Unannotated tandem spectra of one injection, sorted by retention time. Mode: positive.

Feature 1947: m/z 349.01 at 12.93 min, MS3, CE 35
# HIGH
137.0045, 233.0104
# MID
118.9613
# LOW
109.9687

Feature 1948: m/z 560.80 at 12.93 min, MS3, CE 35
# HIGH
348.9265
# LOW
484.2584

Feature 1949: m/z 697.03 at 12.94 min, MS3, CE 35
# HIGH
349.0550
# MID
485.0779, 484.2231, 561.0786
# LOW
577.7554

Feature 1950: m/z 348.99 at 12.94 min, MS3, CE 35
# HIGH
136.9723
# MID
233.0488, 118.9417
# LOW
331.5364, 110.0689

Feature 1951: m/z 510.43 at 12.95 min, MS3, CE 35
# HIGH
348.1482, 347.1630, 349.2971, 365.1009
# MID
462.2582, 150.4501

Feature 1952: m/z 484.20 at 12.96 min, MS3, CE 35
# HIGH
355.1072
# LOW
409.1994, 466.2415

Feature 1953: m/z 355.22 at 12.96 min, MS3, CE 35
# HIGH
210.9533, 208.9752, 235.0004, 337.1652, 298.1568, 177.0353
# MID
130.0229, 338.1891, 146.9575, 261.9657, 280.0318, 319.9634, 178.9848
# LOW
131.0240, 319.1349, 181.9525, 143.0419, 273.6590

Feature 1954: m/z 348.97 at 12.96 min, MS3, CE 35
# HIGH
136.9243, 233.1056
# MID
109.7130, 118.8622
# LOW
217.5846

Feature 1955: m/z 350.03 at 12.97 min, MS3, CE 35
# HIGH
136.9012, 137.9718, 234.0882, 344.2581, 109.9483
# MID
118.9511

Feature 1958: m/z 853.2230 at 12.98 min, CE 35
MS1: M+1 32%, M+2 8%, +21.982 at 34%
# HIGH
348.9963, 690.3679, 792.3030, 691.4592, 793.3876, 528.3011, 834.3545, 672.4438
# MID
732.5733, 510.4044, 509.3383, 529.2853, 679.2701, 816.9160, 689.4285, 527.2462, 835.2849, 671.4969

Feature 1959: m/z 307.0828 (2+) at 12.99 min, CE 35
# HIGH
355.1939, 298.7133, 484.1358, 130.0267, 275.5760, 269.6628, 242.6182
# MID
538.2316, 409.1069, 381.0953, 356.1762, 485.2881, 276.2290
# LOW
260.5010, 466.3026, 520.3474, 130.9193, 410.1851

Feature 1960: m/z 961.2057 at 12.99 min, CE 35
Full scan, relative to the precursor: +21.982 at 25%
# HIGH
613.1555, 484.2172
# MID
355.1388, 595.2178
# LOW
832.0529

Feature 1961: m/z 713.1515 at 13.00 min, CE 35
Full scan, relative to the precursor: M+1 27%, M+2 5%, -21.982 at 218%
# HIGH
371.1163
# MID
364.0447
# LOW
365.1085, 235.0613, 349.0059

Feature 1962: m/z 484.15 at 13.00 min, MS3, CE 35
# HIGH
355.1469
# LOW
409.1565, 466.2467

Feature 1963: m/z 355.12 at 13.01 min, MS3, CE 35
# HIGH
210.9277, 208.9760, 337.1846, 235.1370, 129.9971, 177.0558, 298.1170, 261.9268
# MID
179.0367, 130.9979, 320.1459, 319.1251, 143.0215, 279.8951
# LOW
145.0385, 217.0225, 338.1923, 205.0570

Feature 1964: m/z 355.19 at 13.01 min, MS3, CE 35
# HIGH
211.0304, 208.9598, 337.2145, 298.0528, 262.1035
# MID
234.9954, 129.9727, 177.0690, 320.0862, 280.1406
# LOW
338.0937, 162.1530, 131.1283, 205.1940, 178.8454, 319.1479, 244.9369

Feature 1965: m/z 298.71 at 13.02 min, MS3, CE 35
# HIGH
267.0422, 290.2183, 257.1066, 267.6772, 265.0616
# MID
130.0609, 260.5757, 269.9263, 258.0357, 261.1870
# LOW
178.8560, 187.9323, 275.6944

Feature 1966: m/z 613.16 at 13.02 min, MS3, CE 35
# HIGH
484.2260, 355.0748
# MID
595.2931
# LOW
466.3223, 409.3221, 538.2288

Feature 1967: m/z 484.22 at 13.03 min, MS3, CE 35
# HIGH
355.1349
# MID
466.2530
# LOW
210.9177

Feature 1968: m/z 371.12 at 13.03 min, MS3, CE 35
# HIGH
235.0188, 158.9840
# MID
216.7275
# LOW
119.0106

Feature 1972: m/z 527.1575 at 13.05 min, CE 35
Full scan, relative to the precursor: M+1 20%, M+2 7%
# HIGH
365.1636, 347.1348, 467.3290, 509.2502
# LOW
305.2027, 366.1802, 202.9933, 468.2928

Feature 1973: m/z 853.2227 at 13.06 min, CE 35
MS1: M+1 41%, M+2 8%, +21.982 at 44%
# HIGH
690.3603, 349.0192, 672.2729, 792.2602, 793.3359, 691.4868, 527.3156, 673.4275, 528.2566, 511.2554, 510.3096
# MID
834.4138, 509.3377, 689.4094, 365.2734, 705.8210, 529.4196, 671.2729

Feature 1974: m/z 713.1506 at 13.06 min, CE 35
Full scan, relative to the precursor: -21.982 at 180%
# HIGH
371.1705
# LOW
365.1334, 364.0480, 694.2321

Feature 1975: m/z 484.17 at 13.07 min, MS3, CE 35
# HIGH
355.0873
# LOW
409.1069

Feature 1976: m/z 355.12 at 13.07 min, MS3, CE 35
# HIGH
210.9460, 208.9852, 235.0070, 337.1663, 262.0867
# MID
129.9869, 176.9994, 298.0672, 319.1295, 179.0560, 131.0700, 280.1406, 338.1323, 205.0170
# LOW
143.0630, 146.9321, 161.9429

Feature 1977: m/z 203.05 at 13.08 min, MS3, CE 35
# HIGH
113.0987, 143.2652
# MID
103.2884

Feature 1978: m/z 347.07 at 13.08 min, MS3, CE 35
# HIGH
317.0893, 258.9380, 185.0486, 219.3208
# MID
329.2826, 287.2696, 203.1926, 311.2172, 284.9470
# LOW
167.0366, 328.6613

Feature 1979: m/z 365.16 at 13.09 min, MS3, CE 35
# HIGH
305.1951, 203.0372, 347.2243
# MID
244.9181
# LOW
279.3724, 335.2489

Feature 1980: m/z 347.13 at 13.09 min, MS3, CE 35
# HIGH
185.0241
# MID
317.0989
# LOW
329.2014

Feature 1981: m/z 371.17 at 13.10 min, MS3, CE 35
# HIGH
234.9716, 159.0444
# LOW
216.7345, 120.7399, 313.4813

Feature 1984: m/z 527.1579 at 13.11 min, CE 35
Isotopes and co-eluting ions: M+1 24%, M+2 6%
# HIGH
365.1763, 347.1114, 467.3362
# MID
509.2487, 348.1881
# LOW
305.0891, 184.9780, 468.4695, 366.2060

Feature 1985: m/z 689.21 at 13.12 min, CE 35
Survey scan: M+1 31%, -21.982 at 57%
# HIGH
527.2418, 509.2190, 629.2902, 365.2397, 347.1519
# MID
630.4058, 671.2338, 467.3549, 510.4076, 528.3244
# LOW
569.2957, 407.2121

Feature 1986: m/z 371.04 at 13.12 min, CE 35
# HIGH
234.9749, 158.9908, 210.1680, 234.0535
# MID
353.2487, 120.8703, 180.0383
# LOW
118.9464, 198.0887, 192.0343, 325.3005, 216.9528, 238.9774, 156.0139, 164.0479

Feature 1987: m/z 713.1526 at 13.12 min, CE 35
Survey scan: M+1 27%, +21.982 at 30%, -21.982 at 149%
# HIGH
371.1754
# LOW
365.2982, 644.2213

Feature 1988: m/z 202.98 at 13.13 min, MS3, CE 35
# HIGH
143.1990, 63.1500

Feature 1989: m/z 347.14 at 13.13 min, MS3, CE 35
# HIGH
185.0829, 329.2322, 317.2076, 319.2760, 203.0720, 192.1177
# LOW
287.2881

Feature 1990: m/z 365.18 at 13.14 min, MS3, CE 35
# HIGH
305.0472, 203.0618, 347.1222
# MID
334.9540, 275.0654
# LOW
306.1359, 335.6078

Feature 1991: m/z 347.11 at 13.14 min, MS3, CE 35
# HIGH
184.8094, 329.3255
# MID
203.2153

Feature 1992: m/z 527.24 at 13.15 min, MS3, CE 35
# HIGH
365.1503, 467.3588, 347.2813, 509.4119
# MID
348.1583, 275.1350, 304.9014, 408.1389, 366.2445
# LOW
407.4478, 468.3493, 377.5928

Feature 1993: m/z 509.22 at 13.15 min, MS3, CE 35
# HIGH
347.1103
# LOW
365.3056, 348.0858

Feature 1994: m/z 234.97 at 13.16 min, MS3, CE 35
# HIGH
120.7931, 118.9773, 216.8099

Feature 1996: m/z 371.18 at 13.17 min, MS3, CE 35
# HIGH
234.9609, 159.0329
# MID
216.8801, 118.9646
# LOW
120.9777

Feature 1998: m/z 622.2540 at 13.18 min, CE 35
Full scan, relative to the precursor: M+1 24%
# HIGH
324.9375
# MID
288.9675, 486.9105, 604.2078, 504.8935, 271.0245
# LOW
486.2744, 342.7784, 460.0287

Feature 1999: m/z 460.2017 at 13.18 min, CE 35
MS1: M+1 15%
# HIGH
442.2005, 297.9529, 324.8634, 280.1898, 443.3772
# MID
258.7183, 343.1992, 355.3247, 395.8990, 277.0255, 428.3125, 387.3734, 181.0793, 288.8939, 403.3554, 331.1186, 310.2177, 144.8598

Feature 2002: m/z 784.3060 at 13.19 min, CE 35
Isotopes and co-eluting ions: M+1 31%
# HIGH
324.9792, 486.9998, 486.3864
# MID
667.0806, 289.0434, 766.2785
# LOW
528.4682, 337.8674, 280.0731, 502.0917, 304.9320, 414.3658, 594.4384, 649.2523, 648.6450, 527.0219, 664.4162

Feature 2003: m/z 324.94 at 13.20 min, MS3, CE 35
# HIGH
288.9463, 162.8332, 144.9638
# MID
270.8044, 252.9001

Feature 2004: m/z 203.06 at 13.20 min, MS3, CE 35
# HIGH
143.0090, 185.1953
# MID
112.9504

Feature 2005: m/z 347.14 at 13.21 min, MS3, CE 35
# HIGH
184.9550, 317.2455, 203.1978
# MID
209.9698, 230.1135, 329.0460

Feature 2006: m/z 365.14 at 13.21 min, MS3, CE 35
# HIGH
305.2466, 203.0007, 347.2654
# MID
317.2094, 184.9775
# LOW
335.1793, 348.3648, 245.3164

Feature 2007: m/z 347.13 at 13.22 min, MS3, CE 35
# HIGH
184.7653
# MID
259.0094

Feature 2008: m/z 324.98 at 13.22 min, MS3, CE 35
# HIGH
162.7467, 289.0091, 271.0429
# MID
287.4940, 145.0760, 135.9688

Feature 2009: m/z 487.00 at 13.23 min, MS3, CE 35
# HIGH
271.2155, 324.9001, 392.3221, 289.2202

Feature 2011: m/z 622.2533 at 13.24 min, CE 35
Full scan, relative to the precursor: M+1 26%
# HIGH
324.9501
# MID
486.9255, 288.8582, 604.2661, 270.8871
# LOW
486.1790, 460.0815, 343.0210

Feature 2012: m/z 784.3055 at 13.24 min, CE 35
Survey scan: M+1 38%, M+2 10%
# HIGH
324.9276, 486.7823
# MID
648.9976, 666.9036, 288.9363, 271.0316
# LOW
766.4199, 648.3472, 765.7911, 468.9128

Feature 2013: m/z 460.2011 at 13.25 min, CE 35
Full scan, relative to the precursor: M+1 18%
# HIGH
297.9675, 442.2668, 324.8141, 280.2238, 288.8983
# MID
162.8617, 342.8033, 420.8902, 447.8122, 339.8227, 443.2168, 318.0938, 398.2207, 297.3574, 258.7479, 244.1307, 180.9977, 323.8399

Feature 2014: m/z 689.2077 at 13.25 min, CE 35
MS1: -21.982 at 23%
# HIGH
527.2816, 509.2719, 629.3080, 347.2368, 365.1519
# MID
671.2531, 467.2759, 630.3536, 528.1622, 510.2554
# LOW
672.3378, 569.3361

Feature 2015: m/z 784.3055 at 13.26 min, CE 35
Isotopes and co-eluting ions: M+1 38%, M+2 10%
# HIGH
324.9453, 326.0659, 486.7383, 487.5137, 488.1892, 650.0439, 527.2265
# MID
749.2348, 638.2514, 767.6623, 725.3671, 648.9581, 736.8361, 289.0327, 271.0917, 589.1370
# LOW
627.1621, 667.7429

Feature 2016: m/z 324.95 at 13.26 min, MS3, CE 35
# HIGH
288.7887, 162.9398, 270.9997, 162.3277, 127.1363, 144.7772
# MID
241.0200, 180.9361, 108.9830
# LOW
96.9272, 211.0408, 184.4215

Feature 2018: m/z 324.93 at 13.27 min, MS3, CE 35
# HIGH
163.0336, 162.2256, 312.3698, 252.5229, 144.5189, 288.8683
# MID
271.0584, 108.6591

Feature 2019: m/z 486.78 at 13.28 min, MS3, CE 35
# HIGH
394.0590

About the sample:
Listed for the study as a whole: food metagenome, blank sample
Instrument: LTQ-FT (Thermo Fisher Scientific)
Sample: organism: food metagenome; food: Pork sausage Vienna
Project: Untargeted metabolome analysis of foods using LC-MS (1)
